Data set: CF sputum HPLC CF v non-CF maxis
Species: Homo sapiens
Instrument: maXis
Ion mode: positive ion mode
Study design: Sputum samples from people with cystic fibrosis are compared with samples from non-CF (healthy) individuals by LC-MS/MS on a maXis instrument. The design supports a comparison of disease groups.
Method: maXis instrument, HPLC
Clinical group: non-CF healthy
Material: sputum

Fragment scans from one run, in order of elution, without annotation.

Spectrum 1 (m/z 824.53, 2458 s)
756.55: 999
757.55: 645
146.98: 373
697.47: 241
758.56: 237
698.47: 225
551.50: 183
573.48: 175
226.95: 144
725.55: 109
115.29: 105
756.26: 105
184.07: 97
824.54: 97
695.52: 78
755.60: 78
792.47: 78
637.38: 74
666.49: 66
759.57: 66
430.91: 62
758.64: 58
505.09: 54
574.49: 54

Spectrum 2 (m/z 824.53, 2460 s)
756.55: 999
757.55: 445
146.98: 243
697.48: 230
758.56: 160
430.90: 157
184.07: 154
698.49: 97
574.48: 94
725.54: 73
133.10: 63
403.40: 63
311.25: 60
782.59: 58
120.97: 55
143.08: 55
554.56: 55
759.55: 55
265.97: 52
206.00: 50
226.95: 50
389.20: 50
409.12: 50
478.34: 50
501.32: 50
727.55: 50
757.18: 50
699.47: 47
698.44: 44
446.88: 42
757.65: 42

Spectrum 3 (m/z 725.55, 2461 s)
666.48: 999
542.49: 572
667.48: 571
725.55: 553
146.98: 169
543.49: 160
226.95: 147
184.07: 126
164.01: 81
685.43: 77
520.50: 63
698.47: 60
206.05: 58
362.92: 58
668.49: 58
669.50: 58
583.50: 49
573.51: 47
638.45: 47
544.49: 46
90.98: 40
180.05: 40
242.92: 40
415.03: 40

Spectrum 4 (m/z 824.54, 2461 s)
756.55: 999
757.56: 354
430.91: 173
697.47: 151
725.56: 138
226.95: 123
573.47: 113
146.98: 95
758.56: 95
184.07: 75
95.68: 68
294.93: 58
699.47: 58
784.56: 58
362.93: 55
500.31: 53
574.52: 50
265.98: 48
301.22: 48
352.89: 48
417.22: 48
754.52: 40
759.56: 40
785.57: 40

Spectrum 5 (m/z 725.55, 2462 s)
666.48: 999
542.49: 878
725.55: 663
667.49: 353
543.50: 277
184.07: 217
146.98: 211
668.48: 180
226.95: 123
544.50: 90
669.48: 88
339.28: 86
397.27: 81
164.01: 79
503.51: 61
545.50: 57
265.96: 50
417.22: 50
531.18: 50
100.73: 46
84.90: 44
120.97: 44
337.27: 44
520.49: 44
681.49: 44
685.43: 44
697.52: 44
206.05: 42
226.99: 42
279.26: 42
335.19: 42
362.93: 42
401.92: 42
428.22: 42
562.54: 42
682.46: 42

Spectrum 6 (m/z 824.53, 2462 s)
756.55: 999
757.56: 523
184.07: 293
146.98: 224
697.48: 191
698.47: 161
758.56: 138
725.57: 126
226.95: 87
573.49: 87
754.52: 81
228.96: 75
500.28: 75
197.97: 72
325.20: 72
166.63: 69
242.92: 69
227.96: 66
566.89: 66
574.53: 66
555.34: 63
782.55: 63
203.05: 60
727.02: 60
760.64: 60
101.08: 57
298.99: 57
420.88: 57
478.32: 57
567.87: 57
699.48: 57
824.60: 54
353.08: 45
756.67: 45
551.52: 42
574.48: 42

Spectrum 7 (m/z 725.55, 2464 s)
666.48: 999
725.55: 837
542.49: 821
667.48: 462
543.49: 399
146.98: 359
668.49: 185
184.07: 136
226.95: 122
164.01: 120
339.28: 77
669.48: 77
681.48: 73
430.91: 70
638.45: 68
511.36: 63
544.48: 63
723.59: 61
136.13: 59
280.79: 59
338.27: 59
430.98: 56
95.08: 54
206.05: 54
294.92: 54
520.51: 54
129.99: 52
325.28: 52
460.12: 52
662.70: 52
104.11: 49
359.28: 49
306.56: 47
337.27: 47
452.16: 47
514.47: 47

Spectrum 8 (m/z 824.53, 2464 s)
756.55: 999
757.55: 370
184.07: 140
698.48: 133
758.55: 130
697.47: 127
697.51: 127
146.98: 109
362.94: 94
824.57: 91
573.48: 81
638.42: 78
666.49: 73
185.08: 62
446.88: 57
226.94: 55
765.53: 55
364.25: 52
120.97: 49
147.98: 49
158.96: 49
591.39: 49
727.54: 49
756.23: 44
441.24: 42
726.56: 42

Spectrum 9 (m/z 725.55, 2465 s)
666.48: 999
542.49: 751
725.55: 600
667.48: 522
226.95: 348
543.49: 285
146.98: 250
184.07: 166
668.49: 101
158.96: 94
164.01: 86
294.94: 84
430.90: 65
502.49: 61
544.50: 59
265.26: 57
639.44: 57
697.47: 55
104.11: 52
206.06: 52
397.27: 52
120.97: 50
147.01: 48
484.80: 48
666.28: 46
683.22: 46
113.14: 44
163.44: 44
386.26: 44
542.39: 44
585.54: 44
280.26: 42
293.17: 42
440.40: 42
542.71: 42
561.53: 42

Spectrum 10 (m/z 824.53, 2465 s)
756.55: 999
757.55: 421
758.56: 239
697.48: 204
146.98: 163
226.95: 150
573.49: 144
698.47: 131
430.92: 128
725.55: 99
699.50: 89
759.60: 89
239.24: 77
117.07: 73
265.97: 73
71.65: 70
266.09: 67
423.15: 67
120.97: 64
158.97: 64
164.01: 64
363.92: 64
645.48: 64
52.29: 61
132.09: 61
178.70: 61
229.96: 61
420.91: 61
551.49: 61
824.52: 61
184.08: 57
294.95: 57
362.92: 54
574.48: 54
634.90: 54
185.07: 51

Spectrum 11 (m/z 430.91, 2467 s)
158.96: 999
226.95: 213
429.32: 129
159.04: 106
312.31: 87
159.97: 80
361.23: 80
79.46: 76
215.90: 72
311.29: 61
431.25: 49

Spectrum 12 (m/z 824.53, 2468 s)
756.55: 999
757.55: 537
697.47: 245
698.48: 180
726.54: 164
184.07: 152
573.48: 152
758.55: 136
164.00: 112
551.51: 102
430.91: 99
146.98: 90
362.93: 90
553.45: 81
719.47: 71
285.15: 68
513.15: 62
265.96: 59
401.94: 59
409.16: 59
489.60: 59
754.88: 59
226.95: 53
725.56: 53
759.56: 53
756.06: 43
783.52: 43
824.54: 40

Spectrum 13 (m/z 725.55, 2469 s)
666.48: 999
542.49: 671
725.55: 435
667.48: 376
543.49: 224
146.98: 196
184.08: 196
226.95: 166
430.91: 106
164.01: 94
397.27: 66
164.99: 62
686.45: 61
668.49: 57
442.24: 49
120.96: 45
147.98: 45
544.48: 45
583.51: 45
682.49: 45
385.22: 43

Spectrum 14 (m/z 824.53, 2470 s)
756.54: 999
757.55: 549
697.48: 368
758.55: 196
698.48: 150
226.95: 139
146.98: 125
488.87: 118
409.16: 107
162.96: 86
574.52: 86
562.12: 82
754.58: 78
395.22: 71
551.50: 71
699.51: 71
184.07: 68
265.96: 68
666.48: 68
759.56: 68
498.90: 64
702.86: 64
782.55: 61
430.91: 57
573.48: 57
725.56: 50

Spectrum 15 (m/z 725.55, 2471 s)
666.48: 999
725.56: 644
542.48: 548
667.48: 427
543.49: 211
146.98: 197
184.07: 183
226.95: 133
685.44: 95
339.28: 77
164.01: 70
682.49: 70
206.05: 68
668.49: 56
216.91: 52
98.11: 44
163.91: 44
165.16: 44
244.21: 44
265.96: 44
366.92: 44
415.23: 44
668.62: 44
442.24: 42
105.07: 40
419.31: 40
725.31: 40

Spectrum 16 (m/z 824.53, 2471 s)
756.55: 999
757.54: 505
697.48: 226
146.98: 215
758.54: 189
184.07: 151
573.48: 136
226.95: 124
498.90: 121
430.91: 113
725.59: 102
273.82: 98
378.33: 90
766.87: 90
331.27: 87
822.65: 87
350.27: 79
361.25: 79
147.98: 75
239.24: 75
393.32: 75
478.33: 75
567.15: 75
756.73: 75
824.55: 75
162.96: 72
820.60: 72
725.55: 64
699.48: 60
726.57: 60
698.49: 57
551.50: 53

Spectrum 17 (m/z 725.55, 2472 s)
666.48: 999
667.48: 610
542.49: 528
725.55: 451
543.49: 304
184.07: 284
146.98: 264
668.49: 158
206.06: 125
544.50: 97
362.92: 81
337.27: 73
669.49: 64
226.95: 62
430.91: 62
697.51: 62
421.90: 59
164.99: 51
186.12: 51
164.01: 48
235.20: 48
141.16: 46
279.27: 46
337.24: 46
438.20: 46
462.61: 46
667.61: 46
709.71: 46
725.33: 46
161.13: 44
397.29: 44
507.37: 44
562.52: 44
389.12: 42
465.22: 42
478.33: 42

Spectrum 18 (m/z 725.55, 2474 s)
666.48: 999
542.49: 560
725.55: 540
667.48: 392
543.49: 221
184.07: 189
226.95: 152
146.98: 149
668.49: 116
164.01: 107
520.51: 74
104.11: 71
583.50: 54
456.84: 49
667.55: 49
397.26: 44
125.73: 42
139.01: 42
155.18: 42
523.48: 42
638.44: 42

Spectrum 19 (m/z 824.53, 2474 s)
756.56: 999
757.55: 662
697.47: 351
146.98: 297
226.95: 233
573.50: 215
758.57: 197
698.47: 172
184.07: 150
551.51: 104
183.01: 93
127.71: 90
757.47: 90
725.56: 86
759.58: 86
325.03: 82
430.92: 82
362.92: 79
783.55: 79
343.23: 75
466.22: 75
420.89: 72
682.58: 72
726.57: 72
307.19: 68
478.33: 64
500.32: 61
759.55: 57
782.57: 57
694.52: 54
824.55: 47

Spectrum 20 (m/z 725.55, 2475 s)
666.48: 999
725.55: 580
542.49: 444
667.49: 339
543.49: 263
184.07: 232
226.95: 223
668.49: 136
362.92: 118
146.98: 85
164.01: 69
163.62: 67
279.26: 67
544.50: 62
172.16: 60
339.29: 54
544.47: 54
104.10: 51
206.06: 51
305.27: 51
458.35: 51
685.85: 51
167.18: 49
552.54: 49
666.18: 49
695.44: 49
158.96: 47
399.28: 47
583.51: 47
149.13: 45
200.94: 45
346.25: 45
397.28: 45
520.50: 45
601.51: 45
656.53: 45

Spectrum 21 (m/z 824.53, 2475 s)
756.55: 999
757.55: 655
697.48: 351
184.07: 333
146.98: 229
698.48: 190
758.55: 161
573.48: 118
575.47: 100
822.64: 93
158.96: 82
552.50: 82
667.49: 82
430.91: 79
216.92: 75
488.88: 75
666.49: 75
754.55: 75
820.62: 75
822.53: 75
348.29: 72
758.64: 72
821.68: 72
824.53: 72
226.95: 68
453.80: 68
573.61: 68
624.85: 68
790.73: 68
362.93: 64
430.93: 64
699.48: 64
725.57: 64
759.58: 54

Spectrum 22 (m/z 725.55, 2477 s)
666.48: 999
725.55: 573
542.49: 563
667.49: 465
543.49: 296
146.98: 220
184.07: 194
226.95: 145
544.50: 124
669.48: 98
668.48: 88
681.48: 88
164.01: 82
520.55: 67
362.93: 63
147.98: 59
365.72: 51
60.20: 49
104.11: 49
151.15: 49
158.96: 49
398.28: 47
587.53: 47
207.06: 45
355.15: 45
438.31: 45
485.76: 45
666.66: 45
107.09: 43
206.06: 43
236.16: 43
339.28: 43
137.13: 41
362.23: 41
685.43: 41

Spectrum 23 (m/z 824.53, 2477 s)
756.55: 999
757.56: 359
146.98: 199
226.95: 163
697.48: 154
551.50: 130
725.55: 115
698.50: 106
758.55: 100
782.58: 97
723.48: 94
574.50: 91
824.64: 81
441.21: 72
820.57: 72
820.62: 72
184.07: 69
265.96: 63
435.16: 60
463.23: 60
573.49: 60
754.37: 60
206.06: 57
223.08: 57
434.89: 57
757.66: 57
666.48: 51
699.48: 51
498.91: 48
430.92: 45
757.98: 45
754.55: 42

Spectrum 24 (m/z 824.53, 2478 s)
756.55: 999
757.56: 671
697.48: 220
698.49: 186
758.56: 114
226.95: 102
551.49: 96
574.49: 93
759.57: 93
552.48: 77
147.99: 71
185.99: 71
758.43: 71
146.98: 65
166.02: 65
573.50: 65
753.73: 65
120.97: 62
294.94: 62
456.93: 62
782.57: 62
243.09: 59
500.30: 59
629.40: 59
756.72: 59
822.64: 59
498.88: 56
430.92: 49
599.51: 49
362.92: 46
758.72: 46
184.07: 43

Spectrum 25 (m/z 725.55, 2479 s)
666.48: 999
542.49: 840
725.55: 643
667.48: 375
146.98: 249
543.49: 246
226.95: 239
668.49: 209
164.01: 204
184.07: 149
362.92: 122
335.25: 109
544.49: 99
308.28: 97
669.47: 77
325.30: 72
339.29: 70
397.28: 70
697.52: 70
230.15: 67
681.48: 67
310.91: 65
521.51: 62
146.00: 60
166.02: 60
206.05: 60
389.14: 60
682.47: 60
453.24: 57
561.52: 57
335.97: 52
391.27: 52
562.57: 52
566.87: 52
655.53: 52
112.12: 50

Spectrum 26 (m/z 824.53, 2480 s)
756.55: 999
697.47: 313
757.55: 275
698.47: 123
758.56: 117
226.95: 104
430.90: 104
551.50: 104
184.07: 98
500.31: 89
666.47: 89
362.92: 82
265.96: 79
573.47: 70
283.32: 66
158.97: 63
467.30: 63
146.98: 60
503.19: 60
574.48: 60
695.28: 60
784.49: 60
824.51: 57
759.58: 54
725.56: 51
699.48: 44

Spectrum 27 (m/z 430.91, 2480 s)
158.96: 999
226.95: 235
429.32: 219
175.11: 140
133.75: 91
123.04: 87
159.22: 78
221.15: 78
90.98: 54

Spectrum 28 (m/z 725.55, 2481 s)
666.48: 999
725.55: 623
542.49: 492
667.49: 261
184.07: 172
226.95: 145
543.49: 130
146.98: 120
362.92: 112
164.01: 107
668.48: 78
681.49: 74
337.27: 69
521.51: 53
682.48: 51
544.49: 50
583.51: 50
669.49: 50
430.91: 48
180.26: 46
216.92: 46
725.44: 46
66.25: 44
144.13: 44
144.53: 44
502.50: 44
697.49: 44
132.99: 42
120.96: 40
135.11: 40
387.26: 40
409.13: 40
589.52: 40
659.36: 40

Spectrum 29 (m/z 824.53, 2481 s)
756.55: 999
757.55: 280
146.98: 155
697.47: 152
698.48: 146
226.95: 123
758.54: 108
441.25: 88
409.25: 82
671.03: 79
573.49: 76
430.91: 73
109.10: 70
127.06: 67
184.07: 67
502.88: 64
164.01: 61
498.93: 61
759.57: 58
822.61: 58
409.14: 55
420.89: 55
574.49: 55
755.56: 55
769.48: 55
824.53: 55
700.47: 53
551.49: 50
666.47: 50
699.48: 44

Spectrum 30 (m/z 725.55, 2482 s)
666.48: 999
542.49: 875
725.55: 556
543.49: 440
667.48: 423
668.48: 240
164.01: 223
146.98: 217
226.95: 172
158.96: 166
184.07: 164
544.50: 110
121.10: 82
146.00: 82
524.49: 79
227.95: 76
266.18: 71
339.28: 71
265.15: 68
520.51: 68
268.97: 65
325.16: 65
361.26: 65
380.24: 65
397.27: 65
502.50: 65
279.28: 62
87.10: 59
311.30: 59
340.29: 59
441.22: 59
504.50: 59
362.93: 56
463.31: 56
552.12: 56
206.06: 54

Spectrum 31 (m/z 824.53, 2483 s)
756.55: 999
757.55: 442
697.48: 308
758.55: 143
430.91: 118
698.47: 115
146.98: 106
542.47: 93
754.59: 84
164.01: 81
601.16: 78
362.94: 68
184.07: 65
478.31: 65
767.50: 65
824.52: 65
226.95: 62
432.34: 62
498.91: 62
574.48: 62
699.46: 62
143.12: 59
426.32: 59
551.50: 59
573.50: 47
666.47: 47
725.54: 47
759.56: 44
783.58: 40

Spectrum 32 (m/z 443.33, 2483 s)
443.33: 999
411.31: 27
315.16: 26
443.25: 26
174.94: 23
441.41: 23
106.95: 22
183.17: 22
70.50: 21
441.26: 21
441.30: 21
443.46: 18

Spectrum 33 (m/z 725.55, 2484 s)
666.48: 999
542.49: 619
667.48: 534
725.55: 485
543.49: 317
146.98: 293
184.07: 238
668.48: 197
226.95: 168
681.48: 136
544.50: 107
725.67: 102
164.01: 96
441.24: 93
362.93: 90
682.49: 90
430.91: 87
546.38: 87
158.97: 78
685.43: 78
496.33: 73
512.39: 73
515.47: 73
666.60: 73
120.96: 67
330.27: 67
380.89: 67
107.09: 64
399.26: 64
461.27: 64
338.28: 61
339.29: 61
340.28: 61
586.56: 61
667.61: 61
682.44: 61

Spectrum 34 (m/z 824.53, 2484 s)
756.54: 999
757.54: 542
430.91: 203
146.98: 168
184.07: 161
697.48: 157
758.56: 143
226.95: 132
731.44: 93
759.53: 93
364.92: 82
698.47: 82
129.99: 78
206.14: 78
117.09: 75
727.59: 71
393.28: 68
478.32: 68
754.55: 68
643.47: 64
725.55: 64
573.49: 50

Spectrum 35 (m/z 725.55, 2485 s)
666.48: 999
542.49: 670
725.55: 460
543.49: 317
667.48: 246
226.95: 238
146.98: 198
184.07: 189
668.48: 142
544.48: 122
681.48: 67
164.01: 64
362.93: 49
109.10: 47
339.30: 47
294.94: 45
137.13: 44
666.69: 44
685.44: 44
241.98: 42
101.09: 40
281.28: 40
389.27: 40
514.48: 40
542.80: 40
697.50: 40
725.67: 40

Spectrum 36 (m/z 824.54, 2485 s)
756.55: 999
757.55: 448
573.47: 132
697.47: 119
226.95: 115
184.06: 109
758.54: 105
822.50: 102
146.98: 89
574.49: 82
475.26: 76
494.31: 76
184.03: 73
228.96: 69
282.98: 69
424.17: 69
759.56: 69
294.93: 66
307.15: 66
477.12: 66
627.12: 66
758.90: 66
185.07: 63
698.48: 63
756.45: 56
430.92: 53
824.54: 53
362.92: 46
699.49: 43
754.50: 43

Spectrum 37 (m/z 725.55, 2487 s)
666.48: 999
725.55: 698
542.49: 626
667.48: 405
226.95: 330
543.49: 304
184.07: 184
146.98: 133
668.48: 133
164.01: 120
120.97: 112
520.49: 109
544.48: 109
430.92: 101
638.46: 69
127.14: 67
265.96: 67
266.28: 67
343.19: 67
502.49: 67
146.00: 64
158.97: 64
207.06: 61
462.30: 61
543.41: 59
149.14: 56
420.89: 56
723.50: 56
136.62: 53
359.27: 53
611.17: 53
155.00: 51
331.24: 51
338.10: 51
363.22: 51
261.26: 48

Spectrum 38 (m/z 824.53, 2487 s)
756.55: 999
757.55: 420
146.98: 400
697.47: 243
758.55: 218
226.95: 150
725.55: 138
362.92: 128
184.07: 115
698.48: 112
573.48: 86
754.58: 86
759.57: 86
457.26: 77
385.27: 74
135.00: 70
209.12: 70
505.15: 70
551.50: 70
610.96: 70
421.10: 67
488.89: 64
704.56: 64
734.56: 64
244.13: 61
699.48: 61
705.65: 61
756.79: 61
809.54: 61
420.88: 58
430.92: 54
542.49: 54
818.50: 54
552.51: 48

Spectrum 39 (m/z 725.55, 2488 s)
666.48: 999
542.48: 460
725.56: 406
667.48: 312
146.98: 238
226.95: 220
543.48: 195
668.48: 166
164.01: 129
184.07: 113
362.92: 100
242.92: 64
279.27: 64
182.09: 62
227.95: 59
544.51: 59
691.47: 53
669.49: 51
685.44: 51
158.97: 47
667.32: 47
583.51: 45
193.91: 43
244.17: 43
347.28: 43
399.27: 43
506.06: 43
195.09: 41
206.05: 41
339.28: 41
342.52: 41
469.90: 41
484.26: 41

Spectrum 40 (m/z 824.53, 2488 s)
756.55: 999
757.55: 577
758.56: 395
146.98: 225
573.48: 194
697.48: 148
698.47: 148
265.97: 123
726.55: 99
574.47: 92
792.53: 89
146.82: 80
430.89: 74
725.55: 74
183.92: 71
242.93: 68
727.61: 68
184.07: 65
244.23: 65
362.92: 65
432.90: 65
488.88: 62
500.32: 62
294.94: 59
420.88: 59
498.90: 59
824.54: 55
226.95: 52
759.58: 52
754.57: 46
567.89: 40
699.48: 40
